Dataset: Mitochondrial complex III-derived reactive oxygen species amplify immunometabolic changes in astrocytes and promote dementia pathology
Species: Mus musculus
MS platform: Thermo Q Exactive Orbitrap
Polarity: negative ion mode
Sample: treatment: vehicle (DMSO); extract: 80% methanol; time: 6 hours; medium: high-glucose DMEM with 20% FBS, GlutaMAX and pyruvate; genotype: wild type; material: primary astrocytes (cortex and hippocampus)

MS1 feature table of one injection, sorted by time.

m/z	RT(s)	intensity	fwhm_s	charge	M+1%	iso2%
138.031	612	9.4e4	17	-	-	-
342.074	612	9.2e4	9	-	-	-
258.047	612	7.5e4	8	-	-	-
118.927	612	7.3e4	12	-	-	-
318.067	612	6.0e4	12	-	-	-
318.055	612	3.6e4	8	-	-	-
144.030	613	1.9e5	15	-	-	-
270.003	613	1.8e5	15	-	-	-
236.052	613	1.7e5	12	-	-	-
347.084	613	1.4e5	7	-	-	-
311.098	613	1.3e5	14	-	-	-
374.112	613	1.2e5	11	-	-	-
296.073	613	1.0e5	8	-	-	-
261.064	613	1.0e5	14	-	-	-
114.934	613	1.0e5	14	-	-	-
127.003	613	9.1e4	28	-	-	-
103.004	613	5.9e4	14	-	-	-
271.998	613	5.5e4	7	-	-	-
391.121	613	5.4e4	7	-	-	-
122.033	613	5.3e4	7	-	-	-
161.056	614	4.3e5	8	-	-	-
166.013	614	3.7e5	9	-	-	-
420.117	614	2.7e5	7	-	-	-
249.052	614	2.2e5	7	-	-	-
99.009	614	2.0e5	44	-	-	-
139.026	614	1.8e5	11	-	-	-
141.019	614	1.6e5	28	-	-	-
509.152	614	1.5e5	9	-	-	-
140.035	614	1.1e5	10	-	-	-
109.012	614	9.0e4	8	-	-	-
324.093	614	7.5e4	13	-	-	-
365.114	614	6.4e4	7	-	-	-
232.065	614	5.5e4	9	-	-	-
267.072	614	5.4e4	7	-	-	-
329.109	614	5.3e4	11	-	-	-
139.007	614	4.9e4	20	-	-	-
201.037	614	4.7e4	19	-	-	-
309.061	615	2.8e5	7	-	-	-
190.072	615	2.2e5	29	-	-	-
159.066	615	1.6e5	12	-	-	-
211.001	615	1.6e5	11	-	-	-
168.018	615	1.5e5	14	-	-	-
258.982	615	1.2e5	20	-	-	-
345.071	615	9.9e4	6	-	-	-
391.064	615	9.8e4	6	-	-	-
184.061	615	9.3e4	14	-	-	-
374.093	615	9.0e4	6	-	-	-
167.013	615	9.0e4	5	-	-	-
406.901	615	8.6e4	15	-	-	-
272.018	615	8.5e4	6	-	-	-
394.070	615	8.5e4	5	-	-	-
117.056	615	8.1e4	13	-	-	-
179.014	615	8.0e4	32	-	-	-
171.102	615	7.2e4	9	-	-	-
157.014	615	6.5e4	9	-	-	-
378.077	615	6.0e4	9	-	-	-
126.056	615	5.0e4	17	-	-	-
366.053	615	4.4e4	6	-	-	-
72.021	615	3.9e4	5	-	-	-
183.016	617	2.9e5	11	-	-	-
325.125	617	2.6e5	6	-	-	-
250.024	617	2.4e5	6	-	-	-
281.977	617	1.5e5	6	-	-	-
99.006	617	1.1e5	8	-	-	-
175.061	617	9.6e4	6	-	-	-
445.082	617	9.1e4	11	-	-	-
156.998	617	8.9e4	6	-	-	-
332.027	617	8.4e4	5	-	-	-
154.014	617	8.3e4	13	-	-	-
135.971	617	6.8e4	8	-	-	-
370.066	617	6.4e4	5	-	-	-
114.936	617	6.2e4	11	-	-	-
202.072	617	5.9e4	7	-	-	-
94.972	617	4.1e4	11	-	-	-
194.906	618	3.8e5	7	-	-	-
255.009	618	2.0e5	6	-	-	-
116.972	618	1.5e5	5	-	-	-
94.980	618	1.3e5	17	-	-	-
301.058	618	1.3e5	6	-	-	-
136.991	618	9.5e4	11	-	-	-
140.986	618	5.1e4	17	-	-	-
106.041	618	3.7e4	6	-	-	-
163.040	618	3.6e4	8	-	-	-
165.971	619	3.7e5	6	-	-	-
293.010	619	2.5e5	6	-	-	-
436.112	619	2.2e5	6	-	-	-
212.021	619	1.8e5	5	-	-	-
405.118	620	3.8e5	6	-	-	-
165.019	620	3.3e5	5	-	-	-
279.076	620	1.8e5	7	-	-	-
290.973	620	1.8e5	4	-	-	-
132.900	620	1.7e5	6	-	-	-
292.072	620	1.2e5	6	-	-	-
137.892	620	1.1e5	5	-	-	-
192.051	620	1.1e5	6	-	-	-
159.056	620	1.1e5	5	-	-	-
239.925	620	8.8e4	5	-	-	-
365.135	620	6.5e4	13	-	-	-
127.040	620	6.2e4	6	-	-	-
241.921	620	6.0e4	8	-	-	-
197.940	620	5.3e4	6	-	-	-
418.111	620	3.2e4	5	-	-	-
217.021	621	4.2e5	6	-	-	-
282.033	621	3.5e5	5	-	-	-
364.118	621	3.0e5	13	-	-	-
190.039	621	2.6e5	6	-	-	-
205.929	621	2.2e5	5	-	-	-
241.029	621	2.1e5	4	-	-	-
212.928	621	2.0e5	5	-	-	-
217.015	621	1.6e5	5	-	-	-
154.869	621	1.5e5	5	-	-	-
227.103	621	1.5e5	12	-	-	-
287.073	621	1.4e5	12	-	-	-
108.902	621	1.3e5	9	-	-	-
416.125	621	1.3e5	5	-	-	-
191.020	621	1.3e5	7	-	-	-
360.010	621	1.1e5	8	-	-	-
154.027	621	9.7e4	5	-	-	-
192.036	621	9.5e4	9	-	-	-
281.099	621	3.8e4	8	-	-	-
317.083	621	3.8e4	8	-	-	-
173.957	623	7.8e4	8	-	-	-
263.070	623	6.6e4	7	-	-	-
123.949	624	2.7e5	19	-	-	-
199.019	624	1.2e5	5	-	-	-
292.946	624	7.9e4	6	-	-	-
382.485	624	7.6e4	9	-	-	-
411.982	624	6.8e4	5	-	-	-
144.870	624	6.7e4	7	-	-	-
125.946	625	2.5e5	22	-	-	-
328.484	625	2.1e5	14	-	-	-
220.938	625	1.1e5	13	-	-	-
693.334	625	1.1e5	11	-	-	-
199.970	625	1.0e5	13	-	-	-
299.985	625	9.9e4	7	-	-	-
144.970	626	3.8e5	19	-	-	-
124.043	626	2.4e5	11	-	-	-
355.984	626	1.8e5	18	-	-	-
106.923	626	1.6e5	19	-	-	-
331.479	626	1.4e5	16	-	-	-
837.337	626	1.2e5	8	-	-	-
695.329	626	1.1e5	8	-	-	-
498.990	626	1.0e5	7	-	-	-
158.082	626	8.5e4	64	-	-	-
306.968	626	7.9e4	15	-	-	-
305.976	626	7.6e4	5	-	-	-
197.973	627	4.2e5	20	-	-	-
206.103	627	4.0e5	12	-	-	-
329.482	627	3.5e5	9	-	-	-
197.022	627	3.0e5	18	-	-	-
82.954	627	2.9e5	5	-	-	-
248.979	627	2.5e5	18	-	-	-
356.982	627	2.3e5	7	-	-	-
330.481	627	2.1e5	9	-	-	-
303.979	627	2.0e5	9	-	-	-
301.982	627	1.9e5	20	-	-	-
250.976	627	1.4e5	11	-	-	-
387.151	627	1.3e5	14	-	-	-
462.988	627	1.2e5	11	-	-	-
135.884	627	1.0e5	13	-	-	-
384.482	627	1.0e5	8	-	-	-
327.485	627	1.0e5	9	-	-	-
219.927	628	3.7e5	15	-	-	-
236.113	628	2.4e5	12	-	-	-
354.985	628	1.9e5	13	-	-	-
153.937	628	1.8e5	12	-	-	-
152.996	628	1.4e5	11	-	-	-
354.066	628	1.2e5	12	-	-	-
221.924	628	1.2e5	9	-	-	-
91.967	628	9.9e4	14	-	-	-
316.080	630	3.7e5	15	-	-	-
326.064	630	3.6e5	11	-	-	-
80.975	630	3.4e5	28	-	-	-
236.077	630	3.0e5	14	-	-	-
521.032	630	1.7e5	6	-	-	-
203.008	630	1.5e5	7	-	-	-
188.104	630	1.3e5	9	-	-	-
697.327	630	1.3e5	11	-	-	-
460.991	630	1.3e5	12	-	-	-
413.134	630	1.2e5	5	-	-	-
357.981	630	1.2e5	12	-	-	-
99.926	630	1.1e5	12	-	-	-
255.938	630	1.0e5	22	-	-	-
290.088	631	3.9e5	9	-	-	-
101.072	631	3.8e5	9	-	-	-
132.868	631	3.3e5	25	-	-	-
134.865	631	2.2e5	20	-	-	-
417.060	631	2.1e5	11	-	-	-
218.940	631	2.0e5	12	-	-	-
328.022	631	1.9e5	13	-	-	-
108.920	631	1.9e5	16	-	-	-
405.117	631	1.9e5	9	-	-	-
499.050	631	1.7e5	7	-	-	-
130.884	631	1.6e5	19	-	-	-
250.945	631	1.5e5	20	-	-	-
349.076	631	1.4e5	12	-	-	-
836.006	631	1.4e5	15	1	71	89
543.001	631	1.3e5	6	-	-	-
318.077	631	1.3e5	14	-	-	-
328.061	631	1.3e5	7	-	-	-
